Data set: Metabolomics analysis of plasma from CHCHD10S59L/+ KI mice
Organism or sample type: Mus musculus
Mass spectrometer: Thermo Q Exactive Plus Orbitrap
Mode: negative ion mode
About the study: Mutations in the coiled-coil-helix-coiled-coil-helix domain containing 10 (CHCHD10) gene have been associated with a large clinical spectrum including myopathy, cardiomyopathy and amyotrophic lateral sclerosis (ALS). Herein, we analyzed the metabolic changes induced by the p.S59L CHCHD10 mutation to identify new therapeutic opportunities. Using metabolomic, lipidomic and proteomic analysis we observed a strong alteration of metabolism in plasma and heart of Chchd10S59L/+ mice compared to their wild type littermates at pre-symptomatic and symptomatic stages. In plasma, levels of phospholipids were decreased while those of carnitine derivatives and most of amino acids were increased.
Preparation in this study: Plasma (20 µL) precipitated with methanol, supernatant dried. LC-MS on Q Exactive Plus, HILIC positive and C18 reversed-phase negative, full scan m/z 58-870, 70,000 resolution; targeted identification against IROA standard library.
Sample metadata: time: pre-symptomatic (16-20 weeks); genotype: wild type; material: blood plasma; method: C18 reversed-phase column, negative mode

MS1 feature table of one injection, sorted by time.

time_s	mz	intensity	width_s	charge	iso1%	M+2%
519	61.987	4.1e5	242	-	-	-
519	113.023	3.4e5	310	-	-	-
519	271.092	2.3e5	3	-	-	-
519	431.050	1.6e5	5	-	-	-
519	399.118	1.5e5	4	-	-	-
519	200.129	3.0e5	5	-	-	-
519	117.018	2.9e5	35	-	-	-
519	298.128	2.5e5	4	-	-	-
519	317.057	1.9e5	4	-	-	-
519	345.110	1.7e5	4	-	-	-
519	306.043	1.7e5	5	-	-	-
519	136.862	1.7e5	27	-	-	-
519	97.065	1.6e5	3	-	-	-
519	232.119	1.5e5	3	-	-	-
519	105.018	1.4e5	3	-	-	-
519	324.094	1.4e5	7	-	-	-
520	132.867	4.0e5	206	-	-	-
520	118.926	3.6e5	4	-	-	-
520	326.032	2.9e5	4	-	-	-
520	452.047	1.3e5	6	-	-	-
520	525.175	3.2e5	4	-	-	-
520	186.178	2.6e5	3	-	-	-
520	180.066	1.9e5	3	-	-	-
520	387.167	1.5e5	3	-	-	-
520	284.004	1.4e5	5	-	-	-
520	390.077	3.9e5	5	-	-	-
520	405.144	2.1e5	3	-	-	-
520	215.111	1.5e5	6	-	-	-
520	384.059	6.0e5	5	-	-	-
520	315.042	4.6e5	4	-	-	-
520	338.054	2.0e5	3	-	-	-
520	100.925	1.9e5	55	-	-	-
520	378.045	1.9e5	4	-	-	-
520	118.932	1.8e5	8	-	-	-
520	445.030	1.6e5	4	-	-	-
520	282.096	1.4e5	6	-	-	-
520	367.013	1.3e5	2	-	-	-
520	157.050	1.3e5	2	-	-	-
520	271.070	1.3e5	2	-	-	-
521	160.040	2.0e5	4	-	-	-
521	116.049	1.4e5	2	-	-	-
521	258.992	4.0e5	7	-	-	-
521	246.039	1.4e5	3	-	-	-
521	242.997	3.8e5	6	-	-	-
522	117.918	4.2e5	9	-	-	-
522	276.092	1.5e5	3	-	-	-
522	275.024	9.0e5	5	-	-	-
522	172.829	1.3e5	10	-	-	-
522	114.933	6.3e5	384	-	-	-
522	170.833	2.3e5	12	-	-	-
522	117.918	4.5e5	3	-	-	-
523	227.092	4.5e5	6	1	14	-
523	198.936	1.8e5	35	-	-	-
523	219.951	1.5e5	62	-	-	-
523	134.874	1.3e5	13	-	-	-
523	239.903	2.7e5	52	-	-	-
523	231.087	1.8e5	6	-	-	-
523	601.198	1.7e5	3	2	65	-
524	215.868	1.7e5	10	-	-	-
524	352.854	1.6e5	28	-	-	-
524	193.951	1.5e5	11	-	-	-
524	240.124	5.7e5	3	-	-	-
524	118.926	3.2e5	3	-	-	-
524	216.124	5.6e5	4	-	-	-
524	230.140	5.2e5	4	1	11	-
524	234.135	5.0e5	4	1	13	-
524	248.151	3.3e5	4	-	-	-
524	211.918	2.2e5	10	-	-	-
524	238.122	1.8e5	4	-	-	-
525	102.956	7.1e5	20	-	-	-
525	231.932	5.8e5	11	-	-	-
525	177.956	2.7e5	62	-	-	-
525	187.941	1.9e5	5	-	-	-
525	342.000	1.7e5	1	-	-	-
525	285.990	1.6e5	2	-	-	-
525	225.897	2.5e5	12	-	-	-
525	118.926	3.1e5	1	-	-	-
525	261.851	1.3e5	54	-	-	-
525	333.120	3.5e5	4	1	17	-
526	240.085	1.4e5	3	-	-	-
526	302.071	1.7e5	5	-	-	-
526	118.926	3.2e5	2	-	-	-
527	117.918	4.5e5	2	-	-	-
527	196.010	2.2e5	7	-	-	-
527	136.871	1.7e5	11	-	-	-
527	287.114	2.8e5	4	1	16	-
527	382.160	1.2e5	7	-	-	-
527	368.144	1.7e5	7	-	-	-
527	378.919	1.5e5	12	-	-	-
527	454.239	1.3e5	3	1	31	-
527	494.178	3.0e5	3	1	24	-
527	459.094	1.5e5	4	1	36	-
528	282.146	1.4e5	10	-	-	-
528	266.995	7.7e5	5	1	10	-
528	246.016	6.1e5	5	1	13	6
528	117.918	3.8e5	1	-	-	-
528	247.008	2.9e5	5	1	12	-
529	164.035	7.3e5	4	1	7	-
529	315.107	2.3e5	4	-	-	-
529	315.176	1.7e5	7	-	-	-
529	371.902	1.5e5	12	-	-	-
529	258.146	3.9e5	3	1	10	-
529	248.117	2.2e5	3	-	-	-
529	120.044	2.0e5	4	-	-	-
529	178.977	1.7e5	14	-	-	-
529	118.926	3.2e5	2	-	-	-
529	197.043	2.9e5	6	-	-	-
530	274.070	1.6e5	3	-	-	-
530	146.960	4.7e5	20	-	-	-
530	124.006	1.7e5	6	-	-	-
531	184.097	5.6e5	5	1	11	-
531	117.918	4.0e5	2	-	-	-
531	201.113	8.5e5	3	1	18	-
531	118.926	3.8e5	8	-	-	-
531	294.096	1.7e5	4	-	-	-
531	255.088	1.3e5	6	-	-	-
531	274.011	1.3e5	6	-	-	-
532	427.219	1.6e5	3	1	22	-
532	211.097	1.4e5	6	-	-	-
532	301.130	1.7e5	11	-	-	-
532	244.119	3.2e5	5	-	-	-
532	454.186	1.5e5	6	-	-	-
532	474.212	1.6e5	4	1	29	-
533	456.201	7.7e5	4	1	21	4
533	556.215	1.8e5	3	1	26	-
533	227.092	4.5e5	10	1	15	-
533	258.038	2.1e5	6	-	-	-
533	269.103	1.7e5	5	-	-	-
533	207.066	5.4e5	6	1	13	-
533	231.040	2.0e5	6	-	-	-
533	171.946	1.6e5	8	-	-	-
533	584.285	1.4e5	3	-	-	-
533	245.103	1.3e5	5	-	-	-
533	193.050	1.8e5	5	-	-	-
534	331.039	5.7e5	7	-	-	-
534	129.091	4.5e5	5	-	-	-
534	447.094	2.4e5	5	1	30	-
534	304.026	4.5e5	5	-	-	-
534	413.118	3.7e5	4	1	25	-
534	71.012	1.7e5	65	-	-	-
534	133.050	1.7e5	54	-	-	-
534	381.107	1.7e5	3	-	-	-
534	294.989	2.7e5	6	-	-	-
534	399.027	1.4e5	7	-	-	-
534	241.069	1.3e5	5	-	-	-
535	211.038	7.0e5	6	-	-	-
535	400.083	3.8e5	4	1	21	-
535	109.065	3.6e5	5	1	15	-
535	290.010	3.5e5	6	-	-	-
535	407.099	3.1e5	4	-	-	-
535	385.993	2.6e5	6	1	30	-
535	318.005	8.3e5	6	1	13	-
535	385.118	3.8e5	4	1	23	-
535	264.055	2.5e5	6	1	22	-
535	393.010	2.4e5	6	-	-	-
535	240.085	2.1e5	4	-	-	-
535	279.026	1.8e5	6	-	-	-
535	242.140	8.0e5	3	1	12	-
535	325.022	6.0e5	6	1	13	-
535	253.023	3.1e5	7	-	-	-
535	334.982	1.9e5	10	-	-	-
535	117.918	4.8e5	8	-	-	-
535	307.140	2.1e5	3	-	-	-
535	275.008	2.0e5	5	-	-	-
535	197.068	1.5e5	5	-	-	-
535	241.057	1.4e5	6	-	-	-
536	201.076	1.8e5	9	-	-	-
536	141.018	1.5e5	28	-	-	-
536	243.124	1.5e5	5	-	-	-
537	206.082	5.8e5	4	-	-	-
537	339.193	1.3e5	3	-	-	-
537	325.177	1.5e5	3	-	-	-
537	299.114	1.8e5	5	1	23	-
538	184.097	3.5e5	4	-	-	-
538	251.090	1.4e5	4	-	-	-
539	229.108	8.3e5	4	1	14	-
539	349.178	1.3e5	3	-	-	-
539	217.108	5.3e5	4	1	12	-
539	199.097	2.9e5	5	-	-	-
539	117.918	4.8e5	5	-	-	-
540	115.075	4.2e5	11	-	-	-
540	118.926	3.4e5	2	-	-	-
540	270.096	2.1e5	4	-	-	-
540	258.135	6.0e5	7	-	-	-
541	226.108	7.4e5	5	1	12	-
541	482.217	2.2e5	3	1	21	-
541	225.074	2.2e5	6	-	-	-
541	158.090	2.1e5	6	-	-	-
543	118.926	3.4e5	2	-	-	-
543	118.926	3.4e5	2	-	-	-
545	282.146	6.7e5	4	1	15	-
546	275.104	2.0e5	3	1	16	-
546	127.075	7.1e5	4	1	8	-
546	197.043	3.0e5	7	-	-	-
546	151.039	2.7e5	3	-	-	-
546	445.078	2.2e5	4	1	25	-
546	239.054	2.1e5	4	-	-	-
546	261.036	1.3e5	4	-	-	-
546	255.088	1.3e5	5	-	-	-
547	118.926	3.3e5	3	-	-	-
547	281.115	4.2e5	3	1	16	-
547	242.140	2.8e5	9	1	15	-
548	159.102	3.3e5	5	-	-	-
548	118.932	1.3e5	17	-	-	-
548	145.086	1.8e5	3	-	-	-
549	218.082	3.4e5	4	-	-	-
549	273.008	3.4e5	7	1	14	-
549	231.124	1.9e5	4	-	-	-
549	261.135	1.3e5	4	-	-	-
549	230.140	1.6e5	5	-	-	-
549	117.918	4.6e5	2	-	-	-
549	241.119	1.2e5	4	-	-	-
550	244.119	1.3e5	7	-	-	-
550	369.117	1.9e5	5	1	16	-
551	198.113	4.7e5	3	1	12	-
551	371.219	4.8e5	6	1	24	-
551	361.191	1.5e5	4	-	-	-
551	457.166	1.3e5	5	-	-	-
551	204.066	3.6e5	4	-	-	-
551	207.066	1.6e5	6	-	-	-
551	122.024	1.3e5	42	-	-	-
552	118.926	3.4e5	2	-	-	-
552	398.230	2.6e5	3	1	26	-
552	163.076	1.6e5	4	-	-	-
552	351.155	1.3e5	4	-	-	-
552	283.167	8.8e5	4	1	12	-
552	224.129	1.5e5	5	-	-	-
552	304.081	1.7e5	3	-	-	-
553	228.124	4.6e5	4	1	12	-
553	254.140	2.7e5	3	1	19	-
554	183.066	1.5e5	4	-	-	-
555	447.094	1.3e5	4	1	26	-
555	229.108	5.7e5	4	-	-	-
555	201.113	5.3e5	4	1	12	-
555	117.918	4.5e5	2	-	-	-
555	242.140	3.3e5	3	1	17	-
555	118.926	3.3e5	3	-	-	-
555	357.204	3.0e5	5	1	19	-
555	198.150	1.7e5	3	-	-	-
555	289.039	1.4e5	5	-	-	-
555	273.135	1.3e5	7	-	-	-
555	468.201	1.2e5	4	1	35	-
556	146.960	4.8e5	21	-	-	-
556	279.085	1.6e5	4	-	-	-
556	218.982	1.4e5	45	-	-	-
557	257.103	8.4e5	4	-	-	-
557	227.092	8.1e5	4	1	12	-
557	173.926	2.3e5	44	-	-	-
557	169.086	1.4e5	7	-	-	-
557	179.034	1.4e5	12	-	-	-
558	117.918	4.7e5	3	-	-	-
558	251.102	2.8e5	4	-	-	-
558	229.119	4.1e5	4	1	14	-
558	118.926	3.4e5	3	-	-	-
558	355.224	8.3e5	3	1	20	-
558	307.134	1.6e5	4	-	-	-
559	261.135	3.7e5	7	1	15	-
559	187.116	1.3e5	6	-	-	-
559	245.103	4.6e5	5	1	17	-
559	245.151	2.5e5	3	-	-	-
560	118.926	3.2e5	2	-	-	-
560	130.086	1.4e5	14	-	-	-
560	203.129	1.3e5	4	-	-	-
561	118.926	3.1e5	1	-	-	-
561	238.072	3.2e5	3	-	-	-
561	331.078	2.1e5	4	-	-	-
562	167.035	2.8e5	4	-	-	-
562	331.097	1.6e5	4	-	-	-
562	485.107	1.5e5	4	1	24	-
562	480.201	2.7e5	3	1	30	-
562	308.112	2.0e5	3	-	-	-
563	353.209	8.7e5	3	1	20	-
563	254.067	1.4e5	3	-	-	-
563	239.090	2.9e5	6	-	-	-
564	117.918	5.0e5	5	-	-	-
564	118.926	3.1e5	1	-	-	-
564	268.974	1.4e5	5	-	-	-
564	298.130	1.7e5	5	-	-	-
564	119.034	4.9e5	4	-	-	-
565	146.960	5.2e5	7	-	-	-
565	175.097	1.9e5	9	-	-	-
565	373.235	1.5e5	4	-	-	-
565	171.102	1.3e5	4	-	-	-
566	189.113	7.9e5	3	-	-	-
566	192.928	2.4e5	61	-	-	-
566	118.926	3.5e5	4	-	-	-
566	365.887	1.3e5	47	-	-	-
566	283.119	7.2e5	4	1	15	-
566	258.171	1.4e5	3	-	-	-
567	185.081	2.8e5	11	-	-	-
567	259.119	2.3e5	5	1	18	-
567	455.150	1.5e5	3	-	-	-
567	285.182	3.7e5	3	1	15	-
567	305.101	1.3e5	3	-	-	-
567	369.204	3.1e5	3	1	22	-
567	226.966	1.3e5	43	-	-	-
567	268.117	8.0e5	3	1	14	-
567	433.256	3.7e5	4	1	27	-
567	336.105	1.6e5	3	-	-	-
568	254.140	3.6e5	3	1	15	-
568	210.150	1.9e5	3	-	-	-
568	487.176	1.4e5	5	1	39	-
568	117.918	5.0e5	3	-	-	-
568	231.087	4.7e5	5	-	-	-
569	118.926	3.5e5	2	-	-	-
569	253.070	1.3e5	5	-	-	-
569	205.012	1.2e5	5	-	-	-
570	117.918	4.6e5	10	-	-	-
570	118.926	3.2e5	1	-	-	-
570	583.281	1.3e5	3	-	-	-
570	329.122	3.7e5	4	1	15	-
570	313.130	1.6e5	5	-	-	-
571	102.956	5.5e5	32	-	-	-
571	221.082	4.2e5	4	1	18	-
571	258.172	1.6e5	4	-	-	-
572	299.162	4.8e5	4	1	14	-
572	323.198	2.1e5	4	-	-	-
572	207.043	1.8e5	4	-	-	-
572	114.933	6.9e5	42	-	-	-
573	213.963	7.0e5	18	1	9	-
573	152.034	1.3e5	4	-	-	-
573	238.072	6.5e5	3	-	-	-
573	146.960	5.5e5	8	-	-	-
573	453.223	1.6e5	3	1	28	-
573	244.155	1.2e5	4	-	-	-
573	471.181	6.8e5	4	1	34	-
573	190.116	1.4e5	4	-	-	-
574	375.206	5.9e5	3	1	20	25
574	571.234	4.8e5	3	1	34	-
574	118.926	3.5e5	5	-	-	-
574	257.101	2.2e5	4	-	-	-
574	92.025	1.6e5	2	-	-	-
574	193.050	1.3e5	9	-	-	-
574	339.229	1.3e5	3	-	-	-
574	159.102	3.0e5	3	-	-	-
574	168.102	2.4e5	3	-	-	-
574	311.112	2.0e5	4	-	-	-
574	360.955	3.2e5	6	-	-	-
574	92.025	1.7e5	2	-	-	-
575	366.972	3.9e5	5	-	-	-
575	225.113	2.6e5	5	1	14	-
575	434.960	1.8e5	5	-	-	-
575	166.924	1.7e5	44	-	-	-
575	288.956	1.4e5	5	-	-	-
575	370.915	1.3e5	5	-	-	-
575	484.984	1.5e5	4	-	-	-
575	245.103	2.1e5	4	-	-	-
575	244.028	1.7e5	5	-	-	-
576	304.915	2.6e5	42	-	-	-
576	428.943	1.6e5	5	-	-	-
576	254.067	2.5e5	4	-	-	-
576	246.887	1.7e5	42	-	-	-
576	100.932	1.7e5	22	-	-	-
576	263.150	1.6e5	7	-	-	-
577	211.097	2.7e5	18	-	-	-
577	110.975	2.2e5	8	-	-	-
577	446.906	1.3e5	19	-	-	-
577	310.932	5.5e5	41	-	-	-
577	378.919	3.2e5	32	-	-	-
577	384.936	1.8e5	31	-	-	-
577	316.948	4.2e5	38	-	-	-
577	178.948	2.2e5	43	-	-	-
577	373.235	8.1e5	3	1	21	-
577	255.085	1.8e5	3	-	-	-
578	248.961	7.7e5	44	-	-	-
578	180.972	6.3e5	44	-	-	-
578	146.960	5.2e5	5	-	-	-
578	164.927	4.4e5	46	-	-	-
578	245.140	2.0e5	4	-	-	-
578	371.901	1.6e5	42	-	-	-
578	317.125	1.2e5	4	-	-	-
579	119.034	5.8e5	12	-	-	-
579	102.956	5.7e5	7	-	-	-
579	311.162	3.0e5	5	-	-	-
579	197.118	1.4e5	5	-	-	-
580	228.124	9.4e5	7	1	15	-
580	325.214	1.8e5	4	-	-	-
580	557.218	1.7e5	2	-	-	-
581	118.926	3.6e5	3	-	-	-
581	253.106	2.9e5	4	-	-	-
581	324.055	1.3e5	5	-	-	-
581	329.161	2.4e5	5	-	-	-
581	363.188	2.3e5	3	-	-	-
581	388.209	2.2e5	4	-	-	-
581	153.091	1.9e5	4	-	-	-
581	439.207	1.5e5	4	-	-	-
581	258.171	1.4e5	2	-	-	-
581	361.191	8.1e5	3	-	-	-
581	313.177	2.2e5	4	-	-	-
581	210.113	1.6e5	5	-	-	-
581	147.029	1.4e5	6	-	-	-
581	114.933	6.7e5	6	-	-	-
581	278.071	5.4e5	6	-	-	-
581	267.039	5.0e5	6	-	-	-
581	143.107	4.6e5	5	-	-	-
581	509.136	2.7e5	4	-	-	-
581	638.202	2.1e5	3	1	39	-
581	513.319	1.5e5	2	-	-	-
581	229.108	1.3e5	5	-	-	-
581	197.082	1.3e5	8	-	-	-
